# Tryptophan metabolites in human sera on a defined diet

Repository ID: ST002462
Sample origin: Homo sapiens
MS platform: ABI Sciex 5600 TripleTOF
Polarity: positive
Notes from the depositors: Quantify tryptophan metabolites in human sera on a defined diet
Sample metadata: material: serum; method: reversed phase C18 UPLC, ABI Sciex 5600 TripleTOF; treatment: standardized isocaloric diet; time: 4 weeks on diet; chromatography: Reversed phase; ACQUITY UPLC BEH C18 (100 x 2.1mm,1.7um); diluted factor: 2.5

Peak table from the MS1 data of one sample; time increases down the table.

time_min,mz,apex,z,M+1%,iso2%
0.77,309.241,9.4e1,-,-,-
0.77,365.985,8.9e1,-,-,-
0.77,172.077,7.0e1,-,-,-
0.81,413.319,8.7e2,-,-,-
0.81,328.095,3.4e2,1,30,-
0.81,180.088,1.1e2,-,-,-
0.81,301.113,9.3e1,-,-,-
0.85,361.826,3.3e2,-,-,-
0.85,350.075,2.6e2,-,-,-
0.85,351.145,1.8e2,-,-,-
0.85,301.176,1.7e2,-,-,-
0.85,394.133,1.6e2,-,-,-
0.85,314.079,1.6e2,-,-,-
0.85,190.933,1.3e2,-,-,-
0.88,244.953,1.0e3,-,-,-
0.88,336.058,9.8e2,1,13,-
0.88,197.122,6.3e2,-,-,-
0.88,472.052,6.2e2,-,-,-
0.88,235.085,3.5e2,-,-,-
0.88,158.483,2.3e2,-,-,-
0.88,176.956,2.2e2,-,-,-
0.88,90.702,9.4e1,-,-,-
0.92,258.930,1.0e3,-,-,-
0.92,491.098,6.2e2,-,-,-
0.92,404.056,4.4e2,-,-,-
0.92,287.105,4.1e2,-,-,-
0.92,414.321,3.1e2,-,-,-
0.92,179.110,2.7e2,-,-,-
0.92,389.332,1.8e2,-,-,-
1.00,145.065,6.4e2,-,-,-
1.00,298.091,4.9e2,-,-,-
1.00,371.151,4.0e2,-,-,-
1.00,161.054,3.3e2,-,-,-
1.00,234.122,2.7e2,-,-,-
1.00,148.076,2.5e2,-,-,-
1.00,131.065,2.5e2,-,-,-
1.04,278.157,5.6e2,-,-,-
1.04,219.202,2.2e2,-,-,-
1.08,187.079,9.7e2,-,-,-
1.08,249.138,3.9e2,-,-,-
